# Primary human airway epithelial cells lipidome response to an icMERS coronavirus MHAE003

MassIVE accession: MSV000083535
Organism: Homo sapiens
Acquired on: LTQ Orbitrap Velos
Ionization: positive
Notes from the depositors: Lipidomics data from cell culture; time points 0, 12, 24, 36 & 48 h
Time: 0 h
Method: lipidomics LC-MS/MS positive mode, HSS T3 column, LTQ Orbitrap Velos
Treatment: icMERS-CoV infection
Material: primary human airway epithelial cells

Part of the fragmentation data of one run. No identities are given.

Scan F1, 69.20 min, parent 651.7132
* 323.3836 -> 100
* 324.3976 -> 94
* 295.3687 -> 81
* 633.8212 -> 40
* 634.8594 -> 15
* 632.9839 -> 14
* 563.8297 -> 9
* 267.2953 -> 7
* 566.8428 -> 7
* 567.7944 -> 6
* 591.7503 -> 6
* 562.8437 -> 5
* 595.7468 -> 5
* 616.8673 -> 4
* 619.7468 -> 4
* 301.3604 -> 4
* 521.6035 -> 3
* 606.9005 -> 3
* 606.0425 -> 3
* 325.3615 -> 3
* 593.6096 -> 3
* 394.7054 -> 2
* 623.8901 -> 2
* 395.4655 -> 2
* 326.3893 -> 2

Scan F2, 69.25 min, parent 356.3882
* 339.3221 -> 100
* 340.4139 -> 10
* 321.2669 -> 9
* 314.3186 -> 8
* 300.3737 -> 7
* 175.2229 -> 7
* 296.2520 -> 7
* 298.3356 -> 6
* 328.3181 -> 5
* 280.2999 -> 5
* 240.0460 -> 4
* 176.2124 -> 4
* 177.1309 -> 4
* 216.1857 -> 3
* 278.3011 -> 3
* 164.1793 -> 3
* 235.1911 -> 3
* 268.3181 -> 3
* 170.1213 -> 3
* 286.2085 -> 3
* 229.1222 -> 3
* 180.1866 -> 3
* 132.1229 -> 3
* 283.2638 -> 3
* 198.0855 -> 3
* 221.1179 -> 3
* 322.2599 -> 2
* 113.1026 -> 2
* 299.3676 -> 2
* 326.2795 -> 2

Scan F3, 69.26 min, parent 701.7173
* 683.8222 -> 100
* 665.8201 -> 13
* 365.3599 -> 11
* 682.9699 -> 11
* 645.7751 -> 8
* 643.9119 -> 8
* 449.5465 -> 8
* 463.5256 -> 8
* 379.3414 -> 7
* 617.7398 -> 7
* 351.3958 -> 7
* 281.3091 -> 7
* 421.5070 -> 7
* 684.7740 -> 7
* 477.5742 -> 7
* 309.3653 -> 7
* 323.3851 -> 7
* 589.6400 -> 6
* 631.7362 -> 6
* 613.8027 -> 6
* 393.4737 -> 6
* 533.5832 -> 6
* 575.7473 -> 6
* 603.7142 -> 5
* 655.8682 -> 5
* 267.2284 -> 5
* 295.2937 -> 5
* 505.5894 -> 5
* 561.6438 -> 5
* 627.8005 -> 5
* 641.8331 -> 4
* 547.6755 -> 4
* 225.1827 -> 4
* 239.2256 -> 4
* 253.2377 -> 4
* 585.6826 -> 4

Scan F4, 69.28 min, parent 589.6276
* 571.6728 -> 100
* 151.1205 -> 13
* 379.4456 -> 12
* 519.6581 -> 12
* 421.4719 -> 11
* 407.4621 -> 10
* 477.5826 -> 10
* 449.5381 -> 10
* 351.3686 -> 10
* 393.4654 -> 9
* 365.4492 -> 9
* 337.3948 -> 8
* 193.1916 -> 8
* 323.3601 -> 7
* 572.6194 -> 6
* 533.6483 -> 6
* 165.1266 -> 5
* 309.3592 -> 5
* 253.2881 -> 5
* 295.3214 -> 5
* 137.0618 -> 5
* 487.7197 -> 4
* 123.1562 -> 4
* 501.6790 -> 4
* 225.1984 -> 3
* 179.2143 -> 3
* 235.1872 -> 3
* 361.3379 -> 3
* 207.2082 -> 3
* 281.2346 -> 3
* 531.6331 -> 3
* 529.5049 -> 3
* 239.2578 -> 3
* 553.7471 -> 3
* 459.5614 -> 2
* 543.7582 -> 2

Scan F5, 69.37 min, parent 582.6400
* 563.9477 -> 100
* 564.9297 -> 5

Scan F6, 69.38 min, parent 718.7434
* 701.8611 -> 100
* 577.6758 -> 28
* 700.8560 -> 21
* 683.9290 -> 6
* 699.9709 -> 5
* 184.1002 -> 5
* 662.8241 -> 4
* 682.8643 -> 3
* 524.7719 -> 3
* 702.8577 -> 2

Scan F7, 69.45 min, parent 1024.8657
* 561.6409 -> 100
* 464.4313 -> 69
* 686.7014 -> 34
* 784.7639 -> 17
* 714.6553 -> 16
* 1007.1110 -> 11
* 366.4254 -> 9
* 279.2557 -> 6
* 543.6292 -> 6
* 589.7664 -> 4
* 606.8081 -> 3
* 436.4583 -> 2
* 712.7743 -> 2

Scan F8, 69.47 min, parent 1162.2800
* 581.6414 -> 100
* 582.6448 -> 49
* 580.6386 -> 47
* 563.6321 -> 2

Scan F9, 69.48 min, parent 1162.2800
* 581.7887 -> 100
* 580.8268 -> 53
* 582.7490 -> 52
* 583.4918 -> 2

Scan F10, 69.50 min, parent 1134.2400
* 553.6109 -> 100
* 581.6420 -> 95
* 582.6454 -> 52
* 552.6073 -> 51
* 554.6140 -> 47
* 580.6390 -> 46
* 296.3309 -> 30
* 297.3342 -> 19
* 324.3618 -> 7
* 325.3662 -> 6
* 563.6299 -> 6
* 535.5990 -> 5
* 298.3377 -> 5
* 268.3007 -> 4
* 562.6282 -> 4
* 352.3918 -> 4
* 536.6022 -> 4
* 564.6349 -> 3
* 300.3232 -> 3
* 353.3955 -> 3
* 534.5945 -> 2
* 269.3037 -> 2

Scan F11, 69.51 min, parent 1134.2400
* 581.7797 -> 100
* 553.7461 -> 87
* 582.7517 -> 51
* 552.7847 -> 47
* 580.8128 -> 44
* 554.7158 -> 41
* 583.4718 -> 3
* 555.5135 -> 2

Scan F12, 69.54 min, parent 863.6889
* 197.1506 -> 100
* 831.8787 -> 57
* 845.8215 -> 37
* 832.8577 -> 34
* 667.7642 -> 34
* 781.7134 -> 28
* 679.8176 -> 23
* 739.7825 -> 21
* 713.7649 -> 19
* 807.7898 -> 19
* 611.7073 -> 19
* 653.7820 -> 15
* 237.0948 -> 14
* 767.6765 -> 13
* 645.6884 -> 12
* 753.8353 -> 11
* 665.7755 -> 11
* 804.8649 -> 11
* 671.6024 -> 9
* 603.5991 -> 9
* 833.9392 -> 9
* 407.4069 -> 8
* 421.4987 -> 8
* 577.6747 -> 7
* 597.6851 -> 7
* 509.5165 -> 7
* 283.2675 -> 7
* 549.5073 -> 6
* 575.5986 -> 6
* 203.1934 -> 6
* 589.7729 -> 6
* 793.7911 -> 6
* 353.3812 -> 6
* 725.8367 -> 6
* 545.6337 -> 6
* 535.5028 -> 6

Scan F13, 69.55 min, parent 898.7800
* 184.0732 -> 100
* 601.5092 -> 17
* 600.5062 -> 14
* 95.0856 -> 7
* 109.1010 -> 4
* 599.5032 -> 4
* 263.2366 -> 3
* 123.1167 -> 3
* 264.2398 -> 3
* 124.9997 -> 3
* 121.1010 -> 2
* 135.1167 -> 2
* 185.0767 -> 2

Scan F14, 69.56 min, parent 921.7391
* 904.9050 -> 100
* 602.6373 -> 42
* 601.7015 -> 37
* 600.6597 -> 37
* 903.9540 -> 33
* 599.6119 -> 27
* 624.6565 -> 21
* 626.6732 -> 20
* 862.9519 -> 16
* 580.8299 -> 16
* 861.8551 -> 16
* 576.7348 -> 14
* 623.7456 -> 13
* 886.9127 -> 11
* 598.6606 -> 10
* 621.6047 -> 10
* 625.5968 -> 10
* 575.7097 -> 9
* 903.0161 -> 9
* 622.7083 -> 9
* 552.8502 -> 8
* 597.7490 -> 7
* 650.6340 -> 6
* 649.7074 -> 5
* 620.6575 -> 5
* 285.3148 -> 4
* 339.3512 -> 4
* 888.9059 -> 4
* 652.7448 -> 4
* 311.3729 -> 4
* 627.7384 -> 4
* 651.9244 -> 4
* 886.0261 -> 4
* 737.9594 -> 4
* 648.7595 -> 3
* 337.3999 -> 3

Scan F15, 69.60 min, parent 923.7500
* 865.9425 -> 100
* 906.1163 -> 33
* 906.9733 -> 30
* 581.8362 -> 26
* 905.2391 -> 17
* 863.8403 -> 13
* 553.6791 -> 12
* 864.9147 -> 11
* 603.6800 -> 11
* 601.6955 -> 9
* 580.7546 -> 9
* 600.7468 -> 8
* 622.5422 -> 8
* 561.6751 -> 6
* 552.6481 -> 5
* 891.9540 -> 5
* 602.7859 -> 5
* 626.6383 -> 5
* 654.8088 -> 5
* 797.0100 -> 5
* 650.9044 -> 5
* 888.1111 -> 5
* 587.5663 -> 4
* 838.2538 -> 4
* 576.7009 -> 4
* 623.6519 -> 4
* 641.6644 -> 4
* 653.5546 -> 4
* 889.0054 -> 4
* 608.7789 -> 4
* 738.7490 -> 4
* 339.3098 -> 3
* 810.7667 -> 3
* 554.8408 -> 3
* 711.9357 -> 3
* 907.9153 -> 3

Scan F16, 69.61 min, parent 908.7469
* 863.8335 -> 100
* 891.9038 -> 74
* 197.0316 -> 67
* 823.8287 -> 58
* 890.9753 -> 49
* 874.0646 -> 25
* 850.7930 -> 21
* 890.0383 -> 20
* 575.6888 -> 19
* 599.6960 -> 19
* 845.7729 -> 18
* 611.6384 -> 16
* 639.6414 -> 16
* 637.6467 -> 14
* 609.6528 -> 14
* 831.8539 -> 13
* 613.6505 -> 12
* 781.8265 -> 12
* 237.1112 -> 11
* 587.6891 -> 11
* 263.1860 -> 10
* 849.9475 -> 10
* 635.6133 -> 10
* 873.3685 -> 10
* 585.6935 -> 9
* 623.6721 -> 9
* 271.2312 -> 9
* 355.3239 -> 8
* 231.2185 -> 7
* 601.7228 -> 7
* 807.8152 -> 6
* 671.7261 -> 6
* 257.2998 -> 6
* 523.5548 -> 6
* 491.5601 -> 6
* 283.2784 -> 6

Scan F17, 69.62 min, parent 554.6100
* 554.6143 -> 100
* 297.3345 -> 38
* 296.3311 -> 31
* 535.6005 -> 20
* 536.6041 -> 6
* 298.3378 -> 5
* 301.3293 -> 4
* 300.3258 -> 4

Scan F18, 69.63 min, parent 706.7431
* 671.7927 -> 100
* 689.8027 -> 31
* 688.8485 -> 15
* 653.8280 -> 11
* 184.0025 -> 5
* 632.8224 -> 4
* 687.9022 -> 3
* 674.8521 -> 3
* 622.8278 -> 2

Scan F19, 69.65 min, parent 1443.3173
* 614.6174 -> 100
* 851.7108 -> 92
* 868.6661 -> 92
* 841.8280 -> 88
* 1384.3507 -> 73
* 1425.6819 -> 70
* 619.6286 -> 65
* 885.8276 -> 56
* 1008.5663 -> 54
* 750.7588 -> 52
* 1427.2054 -> 51
* 1078.1459 -> 44
* 1106.2428 -> 44
* 1399.2556 -> 43
* 1260.9808 -> 41
* 825.7493 -> 38
* 1181.7510 -> 37
* 578.9639 -> 36
* 1268.4955 -> 36
* 903.8229 -> 35
* 867.6483 -> 33
* 863.6335 -> 33
* 891.0049 -> 30
* 1381.5908 -> 30
* 1217.0081 -> 29
* 1184.9916 -> 28
* 899.7267 -> 27
* 861.8774 -> 26
* 1136.9908 -> 26
* 768.6792 -> 25
* 794.8911 -> 25
* 1050.0956 -> 24
* 850.8199 -> 22
* 1359.5688 -> 21
* 1272.3341 -> 19
* 832.8789 -> 17

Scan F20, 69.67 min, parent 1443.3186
* 865.6115 -> 100
* 880.8833 -> 79
* 882.8821 -> 78
* 1214.9938 -> 72
* 814.8335 -> 62
* 1425.3959 -> 59
* 1287.8352 -> 47
* 830.6842 -> 45
* 852.6521 -> 43
* 1173.2427 -> 39
* 1097.3348 -> 39
* 1413.0934 -> 38
* 769.1490 -> 36
* 964.0554 -> 35
* 708.7227 -> 34
* 1139.3464 -> 34
* 1049.3289 -> 33
* 1424.6870 -> 32
* 1310.2882 -> 31
* 1426.5935 -> 30
* 1298.6694 -> 29
* 554.5522 -> 26
* 868.8917 -> 25
* 851.7024 -> 24
* 1330.3303 -> 24
* 1301.4893 -> 23
* 737.5360 -> 23
* 848.3706 -> 23
* 849.7754 -> 23
* 577.4779 -> 22
* 1010.3878 -> 22
* 692.9437 -> 22
* 1190.5907 -> 21
* 644.4888 -> 21
* 815.6040 -> 20
* 1384.9697 -> 20

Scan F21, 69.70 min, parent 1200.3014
* 596.6365 -> 100
* 620.8210 -> 90
* 613.6487 -> 90
* 597.6300 -> 77
* 580.8992 -> 52
* 1182.2712 -> 33
* 612.6978 -> 20
* 1184.3014 -> 18
* 639.8481 -> 17
* 614.5460 -> 16
* 933.7756 -> 15
* 1142.3168 -> 11
* 959.0405 -> 10
* 624.6586 -> 10
* 641.7546 -> 9
* 1028.1522 -> 8
* 865.8701 -> 8
* 625.7389 -> 8
* 860.1715 -> 8
* 585.6302 -> 8
* 638.6260 -> 8
* 1110.2140 -> 7
* 895.3051 -> 7
* 481.5898 -> 7
* 938.2001 -> 6
* 604.7147 -> 6
* 1068.1499 -> 6
* 973.3082 -> 6
* 878.6738 -> 6
* 587.5993 -> 6
* 627.7632 -> 6
* 623.3906 -> 6
* 908.1602 -> 5
* 615.6118 -> 5
* 602.7173 -> 5
* 640.6830 -> 5

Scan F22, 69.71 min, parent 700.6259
* 683.7434 -> 100
* 582.7911 -> 63
* 583.7933 -> 33
* 683.0177 -> 21
* 581.7817 -> 18
* 364.4075 -> 7
* 681.9336 -> 6
* 390.3675 -> 5
* 580.7838 -> 4
* 642.8091 -> 3
* 337.3885 -> 2
* 684.3947 -> 2
* 665.7618 -> 2

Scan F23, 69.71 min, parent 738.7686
* 607.8535 -> 100
* 720.8381 -> 76
* 673.8484 -> 44
* 580.8108 -> 41
* 703.7758 -> 33
* 721.8130 -> 32
* 685.8693 -> 32
* 606.8204 -> 25
* 680.7994 -> 21
* 655.6041 -> 20
* 679.2760 -> 20
* 662.8773 -> 15
* 682.5298 -> 14
* 612.5833 -> 14
* 697.0298 -> 13
* 472.6897 -> 13
* 613.8269 -> 12
* 650.9574 -> 12
* 369.6526 -> 11
* 634.6290 -> 10
* 626.2400 -> 9
* 648.4312 -> 9
* 197.2339 -> 9
* 683.3206 -> 9
* 667.9835 -> 8
* 551.7247 -> 8
* 627.7742 -> 8
* 191.2387 -> 8
* 469.4463 -> 7
* 669.9283 -> 7
* 693.8152 -> 7
* 193.2028 -> 7
* 597.5956 -> 7
* 248.2666 -> 7
* 544.5931 -> 6
* 179.2206 -> 6

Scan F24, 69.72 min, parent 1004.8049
* 986.8800 -> 100
* 920.0280 -> 18
* 945.0262 -> 17
* 987.7969 -> 16
* 885.9221 -> 15
* 995.4165 -> 9
* 949.0092 -> 9
* 562.5955 -> 8
* 890.9519 -> 7
* 877.0780 -> 7
* 878.8922 -> 7
* 774.0905 -> 7
* 947.9877 -> 6
* 666.6969 -> 6
* 975.4055 -> 6
* 913.0996 -> 6
* 766.7783 -> 6
* 356.1949 -> 5
* 641.0109 -> 5
* 613.7819 -> 5
* 612.7648 -> 5
* 836.0182 -> 5
* 888.0062 -> 5
* 947.1903 -> 5
* 736.5259 -> 5
* 650.7702 -> 5
* 358.4059 -> 5
* 531.9663 -> 5
* 580.8585 -> 5
* 929.0192 -> 5
* 664.9302 -> 5
* 969.2015 -> 4
* 972.3203 -> 4
* 961.1633 -> 4
* 695.7659 -> 4
* 958.9401 -> 4

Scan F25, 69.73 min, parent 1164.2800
* 582.6456 -> 100
* 583.6486 -> 65
* 581.6416 -> 64
* 580.6390 -> 16
* 584.6525 -> 14
* 297.3347 -> 8
* 325.3647 -> 8
* 296.3310 -> 6
* 564.6311 -> 5
* 326.3692 -> 4
* 565.6370 -> 4
* 563.6312 -> 4
* 324.3629 -> 4
* 269.3037 -> 4
* 298.3388 -> 3
* 353.3970 -> 2
* 268.3016 -> 2
* 354.3989 -> 2

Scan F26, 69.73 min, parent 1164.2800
* 582.7949 -> 100
* 583.7722 -> 74
* 581.7971 -> 66
* 584.7670 -> 18
* 580.8288 -> 18

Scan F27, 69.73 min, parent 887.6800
* 887.6672 -> 100
* 184.0735 -> 2
* 631.5255 -> 2
* 872.6579 -> 2
* 605.5149 -> 2
* 659.5557 -> 1
* 633.5422 -> 1
* 218.0547 -> 1
* 219.1371 -> 1
* 341.1694 -> 1
* 138.8798 -> 1
* 485.8675 -> 1
* 860.7938 -> 1
* 413.1757 -> 1
* 761.3886 -> 1
* 171.8551 -> 1
* 434.5020 -> 1

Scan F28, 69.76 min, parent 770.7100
* 525.5909 -> 100
* 524.6146 -> 79
* 496.5490 -> 59
* 497.5453 -> 57
* 553.6173 -> 25
* 523.5874 -> 24
* 495.5580 -> 19
* 552.6000 -> 16
* 551.6445 -> 4
* 629.7665 -> 3

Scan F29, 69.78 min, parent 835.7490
* 779.8237 -> 100
* 818.9338 -> 27
* 563.6310 -> 16
* 818.0133 -> 14
* 776.8541 -> 13
* 564.6985 -> 12
* 537.6142 -> 10
* 535.7631 -> 10
* 536.6355 -> 10
* 549.6151 -> 10
* 562.6484 -> 9
* 538.6605 -> 8
* 817.3038 -> 8
* 550.6777 -> 8
* 577.6852 -> 8
* 723.8158 -> 8
* 575.6808 -> 8
* 525.6606 -> 8
* 578.7388 -> 7
* 497.5561 -> 7
* 592.7721 -> 6
* 565.6835 -> 6
* 543.5819 -> 6
* 800.8877 -> 5
* 534.6763 -> 5
* 311.3447 -> 5
* 576.6534 -> 4
* 548.6193 -> 4
* 507.5730 -> 4
* 523.6523 -> 4
* 579.8021 -> 4
* 590.6930 -> 4
* 775.7821 -> 4
* 569.6267 -> 4
* 611.6304 -> 3
* 780.8502 -> 3

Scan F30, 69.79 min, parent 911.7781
* 894.0492 -> 100
* 895.0061 -> 38
* 848.8682 -> 32
* 864.7097 -> 29
* 893.1301 -> 29
* 826.8927 -> 22
* 852.0184 -> 21
* 853.9746 -> 18
* 629.7303 -> 15
* 877.1066 -> 10
* 818.6849 -> 10
* 879.0138 -> 9
* 630.7582 -> 9
* 611.7345 -> 8
* 834.6389 -> 8
* 638.7408 -> 8
* 612.6436 -> 7
* 855.2053 -> 7
* 601.6863 -> 7
* 610.6877 -> 7
* 866.1444 -> 7
* 547.7213 -> 7
* 651.5846 -> 6
* 856.0896 -> 6
* 838.0883 -> 6
* 832.8126 -> 6
* 866.9937 -> 6
* 876.0815 -> 5
* 577.7166 -> 5
* 636.6740 -> 5
* 850.1499 -> 5
* 599.7038 -> 5
* 602.6922 -> 5
* 853.0134 -> 5
* 835.6885 -> 5
* 879.9504 -> 5

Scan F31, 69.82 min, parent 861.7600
* 845.0007 -> 100
* 843.9564 -> 54
* 563.6235 -> 42
* 562.6703 -> 37
* 564.6956 -> 36
* 589.6874 -> 35
* 590.5991 -> 31
* 605.7026 -> 30
* 633.6825 -> 30
* 827.0347 -> 25
* 576.6782 -> 22
* 574.5575 -> 20
* 577.6185 -> 17
* 575.6873 -> 16
* 561.6619 -> 16
* 843.0409 -> 15
* 578.7828 -> 15
* 588.6792 -> 15
* 603.7576 -> 15
* 604.8495 -> 14
* 606.7342 -> 14
* 551.5817 -> 13
* 560.7028 -> 13
* 802.7854 -> 11
* 803.8248 -> 11
* 549.6594 -> 10
* 569.5887 -> 10
* 802.0771 -> 10
* 826.0586 -> 9
* 737.9176 -> 8
* 805.9170 -> 8
* 602.8036 -> 8
* 591.6902 -> 7
* 609.6807 -> 7
* 676.8262 -> 7
* 579.6897 -> 7

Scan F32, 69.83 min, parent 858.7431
* 841.8284 -> 100
* 561.5956 -> 81
* 587.5918 -> 65
* 573.5792 -> 46
* 559.5647 -> 39
* 601.6312 -> 27
* 823.8688 -> 17
* 575.5990 -> 16
* 603.6454 -> 16
* 549.5906 -> 15
* 589.6174 -> 9
* 547.5758 -> 8
* 599.6750 -> 6
* 613.7023 -> 5
* 615.6254 -> 5
* 535.6461 -> 4
* 585.6041 -> 4
* 533.5703 -> 4
* 563.5919 -> 3
* 673.7789 -> 3
* 588.4875 -> 3
* 840.2054 -> 2
* 339.3542 -> 2
* 311.3158 -> 2
* 800.8972 -> 2

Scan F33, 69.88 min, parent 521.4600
* 237.2278 -> 100
* 265.3005 -> 68
* 211.1906 -> 67
* 285.3025 -> 42
* 219.2122 -> 27
* 183.1220 -> 24
* 135.0939 -> 23
* 447.5028 -> 20
* 123.0948 -> 19
* 293.2921 -> 16
* 247.2561 -> 15
* 109.0934 -> 14
* 321.3265 -> 14
* 137.1195 -> 13
* 503.5898 -> 12
* 149.1586 -> 12
* 121.0810 -> 11
* 502.5775 -> 9
* 257.2959 -> 8
* 151.0899 -> 7
* 191.1890 -> 5
* 177.1535 -> 5
* 237.9885 -> 4
* 111.1430 -> 4
* 275.2831 -> 4
* 125.1679 -> 3
* 193.1370 -> 3
* 153.1059 -> 3
* 195.2495 -> 2

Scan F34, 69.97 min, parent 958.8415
* 942.0653 -> 100
* 941.2401 -> 90
* 637.6919 -> 82
* 923.9601 -> 66
* 940.3433 -> 39
* 659.7251 -> 29
* 689.7765 -> 29
* 635.7818 -> 28
* 625.6153 -> 27
* 699.6405 -> 26
* 899.1416 -> 21
* 665.8424 -> 14
* 563.6293 -> 10
* 896.1307 -> 10
* 657.7479 -> 10
* 914.2819 -> 10
* 901.0718 -> 9
* 701.8457 -> 9
* 942.9135 -> 9
* 639.7546 -> 9
* 898.0045 -> 8
* 641.7556 -> 8
* 661.7012 -> 7
* 673.7469 -> 7
* 633.7308 -> 7
* 677.7747 -> 6
* 929.0844 -> 6
* 897.1180 -> 6
* 839.8793 -> 6
* 289.3458 -> 5
* 607.2902 -> 5
* 687.8951 -> 5
* 900.0685 -> 5
* 878.1858 -> 5
* 627.3505 -> 5
* 685.8458 -> 4

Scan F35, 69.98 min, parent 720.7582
* 184.0730 -> 100
* 109.1014 -> 5
* 97.1009 -> 5
* 702.7446 -> 4
* 124.9987 -> 4
* 95.0855 -> 4
* 123.1169 -> 3
* 185.0760 -> 3
* 464.4843 -> 3
* 532.6539 -> 2
* 452.2486 -> 2
* 143.9274 -> 2
* 106.9289 -> 2
* 375.9231 -> 2

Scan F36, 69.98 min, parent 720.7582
* 703.8610 -> 100
* 702.9196 -> 26
* 685.8464 -> 25
* 701.8673 -> 7
* 184.0708 -> 5
* 367.4448 -> 5
* 437.5226 -> 5
* 339.3583 -> 5
* 685.0562 -> 4
* 297.1808 -> 4
* 311.3881 -> 4
* 579.6733 -> 4
* 465.5617 -> 4
* 283.3059 -> 4
* 381.4095 -> 4
* 255.2588 -> 4
* 577.7368 -> 4
* 380.4666 -> 4
* 395.4544 -> 3
* 451.5154 -> 3
* 535.7520 -> 3
* 667.8693 -> 3
* 227.1895 -> 3
* 241.2141 -> 3
* 521.7325 -> 3
* 493.6646 -> 3
* 563.7406 -> 2
* 591.7451 -> 2

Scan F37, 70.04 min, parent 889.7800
* 872.0577 -> 100
* 873.0002 -> 62
* 609.6394 -> 51
* 635.6761 -> 46
* 871.1475 -> 38
* 632.8042 -> 34
* 634.6782 -> 31
* 550.6327 -> 30
* 549.5430 -> 29
* 521.6218 -> 29
* 607.6682 -> 28
* 661.7131 -> 27
* 522.5830 -> 25
* 575.6930 -> 23
* 830.0514 -> 23
* 633.7787 -> 22
* 855.1510 -> 18
* 523.6790 -> 17
* 847.9327 -> 17
* 621.6656 -> 15
* 547.6223 -> 15
* 854.0115 -> 15
* 830.8623 -> 14
* 660.8436 -> 13
* 581.7534 -> 13
* 576.7782 -> 13
* 847.2197 -> 12
* 606.7775 -> 11
* 573.7041 -> 11
* 651.7288 -> 10
* 322.3539 -> 10
* 617.7566 -> 9
* 857.8597 -> 9
* 574.7272 -> 9
* 662.8642 -> 9
* 831.9525 -> 9

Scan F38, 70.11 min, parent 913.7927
* 913.7834 -> 100
* 184.0730 -> 29
* 890.2940 -> 6
* 563.3878 -> 6
* 185.0732 -> 5
* 418.6956 -> 5
* 556.9500 -> 5
* 180.7871 -> 4
* 583.5374 -> 4
* 447.4598 -> 4
* 256.2968 -> 4
* 256.2901 -> 4

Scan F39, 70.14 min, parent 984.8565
* 967.1204 -> 100
* 966.2020 -> 63
* 968.1095 -> 61
* 950.1150 -> 32
* 949.3575 -> 24
* 925.1528 -> 19
* 927.1219 -> 18
* 661.7573 -> 17
* 939.0955 -> 14
* 926.0050 -> 13
* 940.1272 -> 12
* 651.6331 -> 12
* 924.5078 -> 12
* 790.8678 -> 12
* 922.3125 -> 12
* 953.0707 -> 10
* 921.2078 -> 10
* 725.7728 -> 9
* 733.5876 -> 9
* 928.0040 -> 8
* 897.2368 -> 8
* 639.7761 -> 7
* 969.1993 -> 7
* 577.7322 -> 7
* 663.6378 -> 7
* 936.0132 -> 6
* 932.0581 -> 6
* 948.1768 -> 6
* 351.9268 -> 6
* 665.7133 -> 6
* 705.3641 -> 5
* 731.6793 -> 5
* 952.1222 -> 5
* 775.5962 -> 5
* 754.9991 -> 5
* 951.1759 -> 5

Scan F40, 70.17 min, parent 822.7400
* 551.6290 -> 100
* 550.6179 -> 90
* 549.6450 -> 68
* 579.6608 -> 50
* 577.6438 -> 46
* 523.6100 -> 43
* 525.6072 -> 36
* 524.6259 -> 36
* 548.6319 -> 36
* 578.6489 -> 34
* 522.5946 -> 30
* 576.6705 -> 28
* 805.8453 -> 26
* 521.6147 -> 10
* 547.6274 -> 9
* 575.7467 -> 8
* 553.7310 -> 5
* 552.6490 -> 5
* 604.6367 -> 3
* 605.7360 -> 3
* 787.8918 -> 3
* 520.7108 -> 2
* 607.8612 -> 2
